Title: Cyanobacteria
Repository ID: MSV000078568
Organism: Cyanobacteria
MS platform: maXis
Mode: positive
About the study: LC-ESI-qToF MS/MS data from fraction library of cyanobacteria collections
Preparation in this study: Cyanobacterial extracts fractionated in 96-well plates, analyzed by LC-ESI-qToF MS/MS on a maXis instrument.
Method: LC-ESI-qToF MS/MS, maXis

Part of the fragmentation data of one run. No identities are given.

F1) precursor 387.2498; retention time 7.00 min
      m/z rel. int.
  177.053         6
  234.093        11
  309.205        99
  310.205        18
  311.218         8
  341.120        15
  342.127         8
  384.226        17
  385.236        15
  387.251       100

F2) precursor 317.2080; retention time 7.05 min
      m/z rel. int.
  165.005         6
  165.132         5
  177.091         9
  199.068         5
  286.824         5
  301.210         6
  315.160         6
  315.166         7
  315.226        10
  317.208       100

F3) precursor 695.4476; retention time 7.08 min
      m/z rel. int.
  345.240         3
  346.246         2
  359.218       100
  360.223        25
  361.226         7
  369.241        11
  370.237         5

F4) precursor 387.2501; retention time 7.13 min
      m/z rel. int.
   82.951         9
  122.110         9
  149.098         9
  179.070        10
  187.149         9
  309.206         9
  310.213         9
  359.129         9
  385.237        65
  387.252       100

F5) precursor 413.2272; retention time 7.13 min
      m/z rel. int.
  132.102         8
  151.048         8
  157.108         7
  345.240       100
  346.242        28
  346.305         8
  347.251         8
  349.170         7
  370.108         8
  411.249        29

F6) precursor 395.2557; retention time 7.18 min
      m/z rel. int.
  149.134        10
  175.048        12
  187.146        11
  242.127        11
  253.170        12
  291.160        10
  315.161        16
  354.235        11
  379.217        16
  395.257       100

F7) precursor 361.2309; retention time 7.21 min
      m/z rel. int.
  120.997         4
  147.087         7
  181.100         5
  237.163         5
  297.187         5
  298.264         4
  315.220         5
  329.250         5
  359.217        41
  361.235       100

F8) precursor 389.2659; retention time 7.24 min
      m/z rel. int.
  147.123         6
  149.020         8
  190.060         5
  194.048         5
  274.178         5
  343.115         5
  358.054         5
  369.177         7
  387.249        29
  389.265       100

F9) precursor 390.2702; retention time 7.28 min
      m/z rel. int.
  150.039        24
  171.122        25
  279.154        21
  291.167        41
  316.204        25
  374.119        23
  387.244        26
  388.242        31
  388.274        37
  390.268       100

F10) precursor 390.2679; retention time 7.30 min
      m/z rel. int.
  131.095        21
  213.196        16
  234.090        20
  235.127        27
  293.206        40
  345.211        18
  345.247        17
  351.192        18
  380.226        17
  390.273       100

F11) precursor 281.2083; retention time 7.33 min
      m/z rel. int.
  115.041         6
  137.138         6
  185.136         8
  199.146         9
  217.163         7
  223.211         7
  235.164         9
  265.193        10
  279.194        13
  281.209       100

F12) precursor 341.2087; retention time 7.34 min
      m/z rel. int.
  131.088        19
  133.098        18
  257.191        28
  275.197        25
  293.210       100
  294.212        19
  303.233        26
  321.240        26
  339.193        24
  341.206        52

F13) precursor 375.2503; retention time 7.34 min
      m/z rel. int.
  124.006         7
  159.117         9
  172.111         8
  177.052         7
  226.171         7
  247.123         7
  291.166        10
  317.018         7
  373.236         9
  375.252       100

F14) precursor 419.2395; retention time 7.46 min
      m/z rel. int.
  163.111         8
  239.128         6
  267.157        19
  269.172         6
  317.171        23
  318.178         5
  341.180         5
  345.204        38
  346.212        15
  419.241       100

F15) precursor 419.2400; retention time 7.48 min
      m/z rel. int.
  137.061         6
  239.125        14
  267.158        27
  268.162        10
  293.207         6
  317.173        32
  318.176         8
  345.204        52
  346.209        17
  419.242       100

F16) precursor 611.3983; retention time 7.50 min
      m/z rel. int.
  196.114        10
  293.207         9
  306.203        13
  341.181        31
  341.217         7
  342.182         9
  343.225       100
  344.231        28
  348.204         6
  611.397         8

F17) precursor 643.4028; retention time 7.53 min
      m/z rel. int.
  320.230         7
  321.232         7
  323.193         9
  340.218         8
  341.179       100
  342.182        18
  343.181         8
  343.225        30
  344.226        16
  345.239         8

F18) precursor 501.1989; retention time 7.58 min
      m/z rel. int.
  183.101         5
  244.994        11
  301.174        38
  302.177        17
  362.747         5
  399.250        31
  465.231        12
  499.227         6
  499.317         6
  501.198       100

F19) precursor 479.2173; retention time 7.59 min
      m/z rel. int.
  195.017         2
  279.192         4
  310.172         1
  319.180         1
  399.250         2
  415.249         1
  443.239         3
  476.304         1
  477.315         2
  479.217       100

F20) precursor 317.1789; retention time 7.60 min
      m/z rel. int.
  110.975         9
  159.092        14
  207.139        11
  245.096         8
  247.107         8
  257.184        12
  279.235        23
  280.234        10
  315.209        12
  317.178       100

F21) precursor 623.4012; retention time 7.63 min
      m/z rel. int.
  309.219        13
  323.194       100
  324.199        25
  325.198         9
  341.182        16
  343.220        14
  347.195        37
  348.194        14
  369.236        15
  623.403        77

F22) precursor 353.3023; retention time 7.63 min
      m/z rel. int.
  135.077         5
  165.128         7
  267.160        13
  273.184         9
  285.174        18
  304.191         8
  314.203         7
  317.184         7
  333.221         6
  353.303       100

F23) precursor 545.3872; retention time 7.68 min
      m/z rel. int.
  273.181        17
  301.173        17
  317.178       100
  318.184        14
  319.185         6
  335.188        17
  481.305         5
  501.202        11
  502.200         6
  543.243        10

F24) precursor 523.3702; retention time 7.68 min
      m/z rel. int.
  191.049        13
  253.207         9
  267.156        11
  273.179       100
  274.183        33
  295.158        11
  317.182        12
  461.259        10
  521.257        59
  523.373        79

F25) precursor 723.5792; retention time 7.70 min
      m/z rel. int.
  267.164        39
  268.168        16
  285.179        16
  371.255       100
  372.260        43
  375.248        26
  395.258        25
  495.375        54
  496.381        19
  721.371        16

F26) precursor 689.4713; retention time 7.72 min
      m/z rel. int.
  287.235         4
  309.220        50
  310.220         6
  343.224        42
  344.230         9
  347.256        63
  365.135         5
  367.225        10
  369.242       100
  370.243        19

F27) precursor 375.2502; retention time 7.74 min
      m/z rel. int.
   98.981         7
  153.023         7
  223.161         7
  271.069         8
  338.786         7
  372.259        10
  373.190        13
  373.259         9
  373.299        10
  375.252       100

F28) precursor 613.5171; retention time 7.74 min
      m/z rel. int.
   95.088        21
  173.135        19
  293.207        32
  307.264        29
  309.219        17
  323.202        16
  347.253        26
  550.476        18
  567.476        27
  613.518       100

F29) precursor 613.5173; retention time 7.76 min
      m/z rel. int.
  131.084        15
  161.132        17
  187.147        14
  199.150        14
  293.211        26
  307.268        13
  347.260        23
  567.471        23
  568.482        17
  613.517       100

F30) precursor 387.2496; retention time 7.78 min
      m/z rel. int.
  153.092         5
  181.103        10
  213.130         6
  217.124         8
  260.179         7
  299.199         7
  301.200         6
  341.209         7
  385.236        11
  387.251       100

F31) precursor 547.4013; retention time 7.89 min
      m/z rel. int.
  293.178       100
  294.181        21
  303.241         5
  311.190        53
  312.194        14
  315.194         7
  329.204         9
  545.373         7
  545.418         8
  547.402        33

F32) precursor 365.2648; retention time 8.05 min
      m/z rel. int.
  201.021         4
  263.133         5
  266.150         4
  275.161        11
  293.178         4
  306.205         4
  327.233         5
  333.739         4
  363.253         9
  365.267       100

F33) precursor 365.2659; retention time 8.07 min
      m/z rel. int.
  119.096         4
  161.133         4
  247.142         6
  275.160         7
  308.176         4
  342.239         4
  345.243         5
  347.258         4
  363.248         8
  365.268       100

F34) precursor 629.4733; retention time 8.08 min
      m/z rel. int.
  307.224        11
  308.231         2
  345.241       100
  346.243        24
  347.248         5

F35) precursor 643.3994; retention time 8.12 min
      m/z rel. int.
  307.226        80
  343.195       100
  344.198        23
  345.239        18
  359.174        34
  359.221        34
  361.216        17
  363.254        19
  641.410        18
  643.404        26

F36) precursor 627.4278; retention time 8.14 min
      m/z rel. int.
  307.225        22
  308.229         4
  343.196         7
  344.202         3
  345.242       100
  346.244        25
  627.432         8

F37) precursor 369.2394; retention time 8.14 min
      m/z rel. int.
  165.134         9
  218.133        21
  263.131        18
  309.217        22
  325.218        10
  327.225        16
  328.240         8
  367.171        14
  367.218        14
  369.239       100

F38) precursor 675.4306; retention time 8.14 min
      m/z rel. int.
  221.126        15
  307.225       100
  308.229        45
  309.236        20
  327.223        13
  343.197        14
  345.241        14
  349.212        85
  349.276        15
  675.433        26

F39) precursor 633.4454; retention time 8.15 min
      m/z rel. int.
  307.226        33
  308.227        25
  327.220         8
  343.194         6
  345.240        91
  346.243       100
  347.244        26
  348.254         6
  349.212        89
  350.215        18

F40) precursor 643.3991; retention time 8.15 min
      m/z rel. int.
  307.222        13
  343.195       100
  344.196        12
  345.242        10
  346.240         8
  359.164         8
  359.222        12
  361.212        12
  362.172         9
  643.406        12

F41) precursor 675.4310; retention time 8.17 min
      m/z rel. int.
  307.223       100
  308.227        23
  309.235        20
  345.241        16
  349.211        89
  350.214        25
  357.234        19
  373.271        18
  387.254        18
  675.429        41

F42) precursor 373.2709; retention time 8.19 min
      m/z rel. int.
  117.074         7
  137.096         7
  219.136         7
  267.171         7
  296.157         7
  307.225        31
  308.232         9
  370.244        13
  371.248         9
  373.273       100

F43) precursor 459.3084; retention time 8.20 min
      m/z rel. int.
  123.116         9
  130.076         7
  207.071         7
  304.215       100
  304.718        45
  305.221        10
  313.178         8
  319.186         7
  457.292        77
  457.351         8

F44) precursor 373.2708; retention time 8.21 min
      m/z rel. int.
  307.224        20
  308.224         3
  325.215         2
  327.236         4
  335.167         4
  343.178         3
  370.248         2
  371.169         3
  371.252         3
  373.272       100

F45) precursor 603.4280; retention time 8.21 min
      m/z rel. int.
  307.222        23
  314.217        15
  319.194       100
  320.197        45
  321.202        16
  325.212        98
  326.211        16
  337.205        47
  338.211        39
  603.424        37

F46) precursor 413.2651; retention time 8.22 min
      m/z rel. int.
  247.133        22
  253.166        15
  286.189        18
  303.198        15
  327.191        23
  353.257        19
  370.197        12
  395.248        24
  411.236        12
  413.265       100

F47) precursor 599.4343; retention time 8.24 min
      m/z rel. int.
  319.194       100
  320.198        24
  321.200         6
  337.206        46
  338.206        10
  339.212         5
  341.195         2
  355.208         3
  596.392         2
  599.430         5

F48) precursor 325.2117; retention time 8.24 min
      m/z rel. int.
  121.063        12
  151.112        25
  153.095        10
  161.131        12
  185.130        12
  199.134        16
  259.202        18
  277.217       100
  278.223        13
  325.212        70

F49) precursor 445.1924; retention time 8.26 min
      m/z rel. int.
  137.096         9
  263.135        13
  304.213        23
  304.715        17
  319.192        14
  320.198         9
  328.231         9
  337.201        11
  443.207        13
  445.194       100

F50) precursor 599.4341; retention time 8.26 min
      m/z rel. int.
  195.172         3
  319.077         3
  319.196       100
  320.198        21
  337.205        49
  338.207        11
  339.212         3
  597.338         3
  597.382         3
  599.433        11

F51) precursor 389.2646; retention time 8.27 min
      m/z rel. int.
  161.093        11
  222.160        32
  251.160        12
  263.162        33
  303.195        24
  308.220        24
  309.231        11
  371.260        14
  387.247        15
  389.266       100

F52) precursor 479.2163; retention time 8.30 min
      m/z rel. int.
  121.063         8
  232.102        10
  304.216         6
  319.210         9
  320.190         5
  325.213         8
  373.239         9
  399.247         5
  474.273         5
  479.218       100

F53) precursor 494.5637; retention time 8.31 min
      m/z rel. int.
  123.115        12
  216.138        10
  218.132         9
  259.228        11
  408.259        12
  464.202        13
  477.337        10
  492.323        12
  492.373        10
  494.567       100

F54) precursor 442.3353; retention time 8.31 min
      m/z rel. int.
  162.096        17
  209.083        15
  263.238        17
  288.141        17
  288.705        18
  302.208        19
  304.215       100
  304.715        49
  319.193        37
  337.207        20

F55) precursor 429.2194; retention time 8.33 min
      m/z rel. int.
  149.060         3
  187.149         3
  223.095         4
  226.954         3
  279.193        41
  280.199         5
  369.243         4
  426.211         3
  427.247       100
  429.220        95

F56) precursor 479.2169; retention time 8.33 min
      m/z rel. int.
  131.093         8
  223.145         7
  299.197         6
  301.739         6
  307.222         6
  339.751         6
  373.240         8
  399.257        10
  462.313         6
  479.216       100

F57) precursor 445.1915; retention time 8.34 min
      m/z rel. int.
  179.040        17
  263.127        15
  304.216       100
  304.717        29
  305.221        29
  337.202        24
  369.200        14
  437.253        13
  443.216        13
  445.190        14

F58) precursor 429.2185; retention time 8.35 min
      m/z rel. int.
  149.098         7
  207.173         9
  279.192        30
  307.218        10
  331.287         6
  352.141         8
  369.195         7
  426.293         9
  427.247        73
  429.221       100

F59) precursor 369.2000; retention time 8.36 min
      m/z rel. int.
  119.086        14
  156.144         9
  161.135        10
  201.103        10
  263.135        18
  279.154        10
  281.144        12
  303.234        14
  309.218        12
  369.199       100

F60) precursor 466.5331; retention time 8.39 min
      m/z rel. int.
  161.142        10
  163.152        10
  234.205        10
  279.167        10
  299.196        11
  304.218        17
  406.277        35
  463.340        14
  463.789        11
  466.534       100
